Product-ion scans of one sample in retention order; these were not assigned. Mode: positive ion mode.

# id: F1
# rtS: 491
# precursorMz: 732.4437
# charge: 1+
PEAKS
54.961 [3]
86.097 [7]
156.043 [5]
184.073 [100]
192.980 [5]
369.335 [5]
549.365 [6]
593.052 [5]
599.449 [4]
708.908 [5]
719.733 [6]
723.975 [6]
732.440 [29]

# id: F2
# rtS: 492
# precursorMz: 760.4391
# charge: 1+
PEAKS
60.082 [3]
86.097 [12]
125.000 [5]
184.073 [100]
185.077 [14]
743.432 [16]

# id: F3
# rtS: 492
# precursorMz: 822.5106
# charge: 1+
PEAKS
60.082 [2]
86.097 [13]
104.108 [3]
125.000 [5]
184.073 [100]
185.077 [2]
822.507 [14]

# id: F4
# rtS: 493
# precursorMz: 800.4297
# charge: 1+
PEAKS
60.082 [4]
86.097 [17]
104.108 [4]
125.000 [3]
146.982 [2]
184.073 [100]
185.077 [4]
529.275 [2]
800.434 [22]

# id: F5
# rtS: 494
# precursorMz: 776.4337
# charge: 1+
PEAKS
60.082 [3]
86.097 [12]
125.000 [5]
184.073 [100]
742.428 [2]
758.424 [7]
776.435 [14]

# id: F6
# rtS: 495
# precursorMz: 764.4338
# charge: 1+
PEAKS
60.082 [3]
86.097 [12]
125.000 [5]
184.073 [100]
185.077 [2]
730.428 [3]
746.425 [7]
764.435 [13]

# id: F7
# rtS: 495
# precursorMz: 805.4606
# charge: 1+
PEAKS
60.082 [2]
86.097 [16]
125.000 [5]
184.073 [100]
185.076 [7]

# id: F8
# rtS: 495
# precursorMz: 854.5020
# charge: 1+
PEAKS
86.097 [17]
125.000 [4]
184.073 [100]
854.500 [19]

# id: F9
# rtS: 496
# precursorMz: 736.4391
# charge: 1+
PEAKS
60.082 [2]
86.097 [12]
125.000 [5]
184.073 [100]
702.434 [3]
718.431 [5]
736.438 [16]

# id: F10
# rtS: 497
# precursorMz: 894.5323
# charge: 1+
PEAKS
86.097 [10]
104.107 [2]
125.000 [4]
184.073 [100]
876.531 [2]
894.538 [33]

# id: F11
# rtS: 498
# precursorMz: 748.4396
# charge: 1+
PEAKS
71.079 [17]
86.097 [10]
125.000 [7]
184.073 [100]
730.432 [2]
748.440 [28]

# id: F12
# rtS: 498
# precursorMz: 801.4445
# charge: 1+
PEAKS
86.097 [18]
104.107 [4]
125.000 [5]
184.073 [100]
185.077 [8]
801.436 [10]

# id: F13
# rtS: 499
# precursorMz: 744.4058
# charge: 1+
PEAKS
60.082 [3]
86.097 [25]
125.000 [5]
146.982 [11]
184.073 [100]
185.077 [2]
227.127 [3]
245.019 [4]
247.131 [5]
304.093 [4]
373.102 [3]
473.251 [21]
726.434 [7]
744.411 [56]

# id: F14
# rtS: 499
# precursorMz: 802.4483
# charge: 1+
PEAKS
60.082 [4]
86.097 [18]
125.000 [5]
184.073 [100]
185.077 [5]

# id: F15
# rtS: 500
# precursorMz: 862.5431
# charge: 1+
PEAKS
60.082 [2]
86.097 [12]
104.107 [2]
125.000 [5]
184.073 [100]
844.532 [4]
862.542 [34]

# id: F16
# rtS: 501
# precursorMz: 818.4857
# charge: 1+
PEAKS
60.082 [3]
86.097 [14]
104.108 [3]
125.000 [5]
184.073 [100]
185.078 [3]
818.486 [14]

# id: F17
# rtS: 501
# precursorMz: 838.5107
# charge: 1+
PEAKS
60.082 [2]
86.097 [12]
104.108 [4]
125.000 [5]
184.073 [100]
185.077 [4]
820.489 [2]
838.502 [21]

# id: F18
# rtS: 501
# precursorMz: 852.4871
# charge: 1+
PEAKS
86.097 [13]
104.108 [3]
125.000 [6]
184.073 [100]
185.077 [4]
723.773 [3]
852.500 [18]

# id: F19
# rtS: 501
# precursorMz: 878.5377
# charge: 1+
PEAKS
86.097 [11]
104.107 [2]
125.000 [5]
184.073 [100]
860.527 [3]
878.538 [34]

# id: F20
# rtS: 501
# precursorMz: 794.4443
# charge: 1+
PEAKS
60.082 [2]
86.097 [11]
104.107 [2]
125.000 [5]
184.073 [100]
776.434 [6]
794.439 [11]

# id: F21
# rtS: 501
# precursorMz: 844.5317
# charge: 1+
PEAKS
60.082 [2]
86.097 [12]
104.107 [2]
125.000 [5]
184.073 [100]
826.524 [4]
844.533 [22]

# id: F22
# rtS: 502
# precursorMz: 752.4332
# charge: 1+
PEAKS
86.097 [7]
100.122 [5]
184.073 [100]
214.108 [5]
286.086 [5]
427.682 [6]
433.293 [6]
577.746 [6]
596.670 [6]
723.823 [7]
752.431 [22]

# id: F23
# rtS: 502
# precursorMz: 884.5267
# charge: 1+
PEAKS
71.074 [2]
71.942 [5]
86.097 [26]
104.108 [4]
125.001 [5]
146.983 [4]
184.073 [100]
185.077 [6]
613.372 [6]
701.459 [40]
884.523 [92]

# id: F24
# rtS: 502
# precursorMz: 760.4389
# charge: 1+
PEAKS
60.082 [3]
86.097 [12]
125.000 [5]
184.073 [100]
185.077 [13]
743.434 [6]

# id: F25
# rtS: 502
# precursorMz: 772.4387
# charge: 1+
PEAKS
60.081 [2]
86.097 [14]
125.000 [6]
184.073 [100]
185.076 [2]
772.438 [25]

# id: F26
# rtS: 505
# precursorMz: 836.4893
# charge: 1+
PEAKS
60.082 [2]
86.097 [14]
104.108 [3]
125.000 [7]
184.073 [100]
185.077 [2]
836.493 [17]

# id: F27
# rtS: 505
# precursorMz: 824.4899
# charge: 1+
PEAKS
60.081 [3]
86.097 [14]
125.000 [6]
184.073 [100]
185.077 [5]
824.498 [11]

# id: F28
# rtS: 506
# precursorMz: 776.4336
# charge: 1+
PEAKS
60.082 [3]
86.097 [12]
125.000 [5]
184.073 [100]
742.428 [4]
758.424 [9]
776.434 [13]

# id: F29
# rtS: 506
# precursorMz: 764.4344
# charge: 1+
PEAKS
60.082 [2]
86.097 [11]
125.000 [5]
184.073 [100]
185.077 [4]
730.426 [2]
746.426 [5]
764.441 [12]

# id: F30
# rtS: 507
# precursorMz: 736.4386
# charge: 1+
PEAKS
73.011 [5]
86.097 [11]
123.973 [2]
125.000 [3]
184.073 [100]
296.259 [3]
441.908 [3]
474.572 [2]
502.391 [3]
718.430 [5]
723.737 [3]
723.864 [3]
736.439 [15]

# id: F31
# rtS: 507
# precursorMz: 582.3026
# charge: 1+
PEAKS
60.082 [2]
71.096 [7]
86.097 [13]
104.107 [2]
125.000 [5]
184.073 [100]
185.077 [2]
582.301 [38]

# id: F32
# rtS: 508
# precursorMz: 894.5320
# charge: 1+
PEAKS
86.097 [10]
104.107 [2]
125.000 [5]
184.073 [100]
876.529 [2]
894.538 [31]

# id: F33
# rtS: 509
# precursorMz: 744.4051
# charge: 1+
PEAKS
71.077 [22]
71.082 [14]
86.097 [26]
125.000 [5]
146.982 [5]
184.073 [100]
213.916 [4]
227.129 [5]
247.130 [13]
362.327 [4]
473.252 [36]
620.224 [4]
726.432 [6]
744.408 [73]

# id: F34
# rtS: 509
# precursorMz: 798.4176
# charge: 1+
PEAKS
60.082 [3]
86.097 [26]
104.107 [3]
125.000 [5]
146.982 [11]
184.073 [100]
185.076 [6]
527.261 [11]
798.415 [38]

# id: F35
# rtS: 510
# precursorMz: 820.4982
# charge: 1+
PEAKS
86.097 [15]
104.107 [3]
125.000 [6]
184.073 [100]
185.077 [3]
820.496 [17]

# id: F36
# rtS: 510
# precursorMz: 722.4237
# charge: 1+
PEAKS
86.097 [11]
125.000 [4]
184.073 [100]
688.419 [5]
704.413 [14]
722.424 [17]

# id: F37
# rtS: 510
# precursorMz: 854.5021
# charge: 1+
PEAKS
60.082 [2]
86.097 [13]
104.108 [3]
125.000 [5]
184.073 [100]
185.077 [3]
836.482 [2]
854.506 [23]

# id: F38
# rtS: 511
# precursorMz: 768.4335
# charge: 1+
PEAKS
86.097 [16]
125.000 [5]
184.073 [100]
185.077 [5]
768.435 [14]

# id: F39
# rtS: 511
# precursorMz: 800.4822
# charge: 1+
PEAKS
60.082 [2]
86.097 [17]
104.108 [3]
125.000 [5]
146.982 [3]
184.073 [100]
185.077 [5]
529.273 [3]

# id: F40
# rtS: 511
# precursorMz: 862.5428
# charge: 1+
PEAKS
60.082 [2]
86.097 [12]
104.107 [2]
125.000 [5]
184.073 [100]
844.533 [4]
862.542 [32]

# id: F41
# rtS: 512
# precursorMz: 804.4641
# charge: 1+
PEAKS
60.081 [3]
71.041 [3]
71.045 [2]
86.097 [13]
125.000 [4]
184.073 [100]
185.077 [3]

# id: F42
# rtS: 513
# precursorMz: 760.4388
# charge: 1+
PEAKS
60.082 [3]
86.097 [13]
104.107 [2]
125.000 [6]
184.073 [100]
185.077 [14]
743.433 [8]

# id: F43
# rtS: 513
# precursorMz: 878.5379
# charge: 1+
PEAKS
86.097 [11]
104.107 [2]
125.000 [5]
184.073 [100]
860.528 [3]
878.539 [32]

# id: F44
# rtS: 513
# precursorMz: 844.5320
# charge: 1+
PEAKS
86.097 [12]
104.107 [3]
125.000 [5]
184.073 [100]
185.077 [2]
826.521 [4]
844.530 [25]

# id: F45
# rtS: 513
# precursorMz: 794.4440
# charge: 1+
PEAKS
60.082 [2]
86.097 [13]
104.107 [2]
125.000 [5]
184.073 [100]
185.077 [3]
776.440 [4]
794.441 [12]

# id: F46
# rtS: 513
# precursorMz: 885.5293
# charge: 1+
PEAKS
86.097 [27]
104.108 [3]
125.000 [5]
146.982 [2]
184.073 [100]
185.077 [9]
614.373 [3]
701.456 [2]
702.461 [17]
723.901 [2]
885.523 [65]

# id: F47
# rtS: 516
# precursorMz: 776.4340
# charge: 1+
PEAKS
60.082 [2]
86.097 [12]
125.000 [5]
184.073 [100]
742.429 [3]
758.424 [7]
776.435 [15]

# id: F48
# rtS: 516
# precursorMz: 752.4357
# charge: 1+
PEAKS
60.081 [3]
86.097 [13]
104.107 [2]
125.000 [6]
184.073 [100]
185.076 [4]
734.426 [3]
752.431 [15]

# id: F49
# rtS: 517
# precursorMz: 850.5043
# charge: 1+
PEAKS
60.082 [2]
86.097 [13]
125.000 [5]
184.073 [100]
185.078 [4]
850.509 [20]

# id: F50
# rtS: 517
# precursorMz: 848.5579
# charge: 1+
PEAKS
86.097 [13]
104.107 [2]
125.000 [6]
184.073 [100]
185.077 [6]
830.535 [2]

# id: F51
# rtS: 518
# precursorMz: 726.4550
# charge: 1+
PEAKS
86.097 [11]
114.850 [2]
184.073 [100]
185.078 [2]
222.090 [3]
317.209 [4]
543.326 [5]
723.850 [4]
726.455 [26]

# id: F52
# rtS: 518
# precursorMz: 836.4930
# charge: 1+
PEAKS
60.082 [3]
86.097 [13]
104.107 [3]
125.000 [5]
184.073 [100]
185.077 [4]
836.495 [17]

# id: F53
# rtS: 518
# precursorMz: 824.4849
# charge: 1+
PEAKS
60.082 [2]
86.097 [12]
104.107 [2]
125.000 [5]
184.073 [100]
185.077 [4]
824.494 [14]

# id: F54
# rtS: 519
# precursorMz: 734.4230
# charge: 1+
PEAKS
71.100 [31]
71.105 [6]
80.891 [3]
86.097 [6]
130.965 [3]
184.073 [100]
321.763 [4]
666.200 [4]
723.744 [4]
734.424 [22]

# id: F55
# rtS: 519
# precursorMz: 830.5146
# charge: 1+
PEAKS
86.097 [15]
104.107 [3]
125.000 [6]
184.073 [100]
185.077 [4]
830.513 [13]

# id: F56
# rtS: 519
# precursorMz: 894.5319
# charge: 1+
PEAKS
86.097 [10]
104.107 [2]
125.000 [4]
184.073 [100]
876.529 [2]
894.539 [32]

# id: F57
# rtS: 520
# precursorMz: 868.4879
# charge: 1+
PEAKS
86.097 [18]
104.107 [4]
125.000 [5]
184.073 [100]
185.077 [4]
685.465 [11]

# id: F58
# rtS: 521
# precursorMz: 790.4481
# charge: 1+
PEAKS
60.082 [3]
86.097 [13]
104.107 [2]
125.000 [6]
184.073 [100]
185.077 [2]
772.441 [3]
790.457 [14]

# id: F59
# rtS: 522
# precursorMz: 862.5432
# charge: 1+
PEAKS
60.082 [2]
86.097 [11]
104.107 [2]
125.000 [5]
184.073 [100]
844.532 [4]
862.542 [31]

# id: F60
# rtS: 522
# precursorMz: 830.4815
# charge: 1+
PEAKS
60.082 [2]
71.087 [4]
71.091 [2]
86.097 [14]
104.107 [2]
125.000 [5]
184.073 [100]
185.077 [4]

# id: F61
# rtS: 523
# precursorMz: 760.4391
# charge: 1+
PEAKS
60.082 [3]
86.097 [12]
104.107 [2]
125.000 [5]
184.073 [100]
185.077 [13]
727.438 [2]
743.431 [6]

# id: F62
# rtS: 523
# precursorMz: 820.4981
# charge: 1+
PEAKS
60.082 [3]
86.097 [13]
104.107 [3]
125.000 [6]
184.073 [100]
185.077 [4]
820.494 [18]

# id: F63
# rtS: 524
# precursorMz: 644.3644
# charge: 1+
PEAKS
60.082 [4]
86.097 [18]
104.108 [4]
125.000 [5]
184.073 [100]
185.077 [5]

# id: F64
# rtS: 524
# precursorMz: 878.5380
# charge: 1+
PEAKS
86.097 [11]
104.107 [2]
125.000 [5]
184.073 [100]
860.528 [2]
878.539 [31]

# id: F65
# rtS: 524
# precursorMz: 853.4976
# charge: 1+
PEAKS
86.097 [17]
104.108 [4]
125.000 [5]
184.073 [100]
185.077 [7]
853.504 [19]

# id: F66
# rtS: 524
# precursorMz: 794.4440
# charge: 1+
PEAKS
60.082 [2]
86.097 [12]
125.000 [5]
184.073 [100]
185.077 [3]
760.443 [2]
776.433 [4]
794.445 [11]

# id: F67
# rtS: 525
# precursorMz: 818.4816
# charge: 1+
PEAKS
60.082 [3]
86.097 [14]
104.107 [3]
125.000 [6]
184.073 [100]
185.077 [4]
818.486 [14]

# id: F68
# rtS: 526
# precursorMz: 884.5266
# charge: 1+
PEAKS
71.074 [3]
86.097 [29]
104.108 [3]
125.001 [5]
146.982 [6]
184.073 [100]
185.077 [6]
186.079 [4]
613.369 [8]
701.460 [34]
884.524 [96]

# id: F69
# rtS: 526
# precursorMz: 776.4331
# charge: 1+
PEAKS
60.082 [3]
86.097 [13]
125.000 [5]
184.073 [100]
742.430 [5]
758.424 [8]
776.435 [12]

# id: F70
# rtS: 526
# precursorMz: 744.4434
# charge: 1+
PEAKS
86.097 [15]
108.079 [2]
125.000 [4]
128.976 [2]
146.981 [2]
184.073 [100]
376.318 [2]
409.170 [3]
473.252 [14]
723.894 [4]
724.006 [3]
726.428 [13]

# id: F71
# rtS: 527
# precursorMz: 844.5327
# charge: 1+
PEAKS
60.082 [2]
86.097 [12]
104.107 [3]
125.000 [5]
184.073 [100]
826.522 [4]
844.532 [26]

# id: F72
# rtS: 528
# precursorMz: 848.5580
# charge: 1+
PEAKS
60.082 [3]
86.097 [13]
104.107 [3]
125.000 [5]
184.073 [100]
185.077 [6]
830.539 [3]

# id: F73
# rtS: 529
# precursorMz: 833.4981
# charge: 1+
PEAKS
86.097 [16]
104.107 [3]
125.000 [6]
184.073 [100]
185.077 [6]
833.496 [15]

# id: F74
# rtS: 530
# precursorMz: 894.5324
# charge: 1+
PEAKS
86.097 [11]
104.107 [2]
125.000 [4]
184.073 [100]
894.540 [27]

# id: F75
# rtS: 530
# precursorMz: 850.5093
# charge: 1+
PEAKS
60.081 [2]
70.971 [6]
86.097 [14]
104.107 [3]
125.000 [5]
184.073 [100]
185.077 [5]
850.508 [19]

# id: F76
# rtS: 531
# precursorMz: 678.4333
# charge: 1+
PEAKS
60.082 [2]
86.097 [11]
125.000 [5]
184.073 [100]
660.422 [2]
678.434 [32]

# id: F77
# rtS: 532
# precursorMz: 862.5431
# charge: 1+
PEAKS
60.082 [2]
86.097 [11]
104.107 [2]
125.000 [5]
184.073 [100]
844.533 [4]
862.542 [32]

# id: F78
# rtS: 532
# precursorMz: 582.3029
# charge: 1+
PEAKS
72.018 [13]
81.072 [4]
86.097 [9]
184.073 [100]
250.934 [6]
315.867 [6]
365.927 [6]
478.369 [6]
582.300 [48]

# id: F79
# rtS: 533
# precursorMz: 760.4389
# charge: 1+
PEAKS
60.082 [2]
86.097 [12]
104.107 [2]
125.000 [5]
184.073 [100]
185.077 [13]
727.437 [3]
743.432 [8]

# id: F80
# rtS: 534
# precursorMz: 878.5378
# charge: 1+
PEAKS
86.097 [11]
104.107 [2]
125.000 [5]
184.073 [100]
860.527 [2]
878.539 [29]

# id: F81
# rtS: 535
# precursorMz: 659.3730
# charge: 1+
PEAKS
60.082 [2]
69.046 [2]
86.097 [20]
104.108 [2]
125.000 [7]
184.073 [100]
185.077 [7]
239.139 [2]

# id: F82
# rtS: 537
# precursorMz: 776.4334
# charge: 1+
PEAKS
60.082 [3]
86.097 [13]
125.000 [5]
184.073 [100]
185.077 [2]
742.429 [3]
758.425 [6]
776.435 [12]

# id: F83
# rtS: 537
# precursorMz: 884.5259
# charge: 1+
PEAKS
71.074 [2]
86.097 [28]
104.108 [3]
125.000 [6]
146.982 [7]
184.073 [100]
185.077 [7]
186.078 [2]
613.368 [10]
627.391 [3]
701.459 [34]
866.513 [2]
884.523 [89]

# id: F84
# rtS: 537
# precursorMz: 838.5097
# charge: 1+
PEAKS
60.081 [2]
86.097 [13]
104.108 [3]
125.000 [5]
184.073 [100]
185.077 [3]
820.492 [2]
838.504 [18]

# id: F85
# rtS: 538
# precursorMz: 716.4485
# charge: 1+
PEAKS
86.097 [11]
111.031 [2]
113.057 [3]
125.000 [4]
153.989 [2]
184.073 [100]
317.702 [3]
364.884 [3]
698.436 [5]
707.138 [4]

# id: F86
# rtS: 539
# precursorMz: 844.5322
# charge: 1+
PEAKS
60.082 [2]
86.097 [13]
104.107 [3]
125.000 [5]
184.073 [100]
826.523 [4]
844.533 [25]

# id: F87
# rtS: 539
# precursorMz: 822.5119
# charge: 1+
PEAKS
60.082 [3]
86.097 [13]
104.107 [2]
125.000 [5]
184.073 [100]
185.077 [4]
822.508 [14]

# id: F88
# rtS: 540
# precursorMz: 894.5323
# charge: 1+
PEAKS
86.097 [11]
104.107 [2]
125.000 [5]
184.073 [100]
894.542 [28]

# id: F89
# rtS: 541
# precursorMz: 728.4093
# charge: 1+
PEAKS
85.957 [5]
86.097 [16]
86.950 [6]
109.970 [6]
129.916 [7]
146.982 [8]
184.073 [100]
457.257 [25]
723.325 [12]
728.411 [83]

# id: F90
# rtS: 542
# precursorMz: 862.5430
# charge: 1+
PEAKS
60.082 [2]
86.097 [11]
104.107 [2]
125.000 [5]
184.073 [100]
844.532 [5]
862.542 [30]

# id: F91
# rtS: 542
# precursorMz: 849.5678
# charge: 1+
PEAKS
60.081 [3]
71.065 [5]
86.097 [13]
104.107 [3]
125.000 [6]
184.073 [100]
185.077 [11]
831.550 [4]

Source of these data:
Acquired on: Q Exactive
Material: lipid standard mix
Method: reverse phase LC, Q Exactive, positive mode
Run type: standard
Dataset: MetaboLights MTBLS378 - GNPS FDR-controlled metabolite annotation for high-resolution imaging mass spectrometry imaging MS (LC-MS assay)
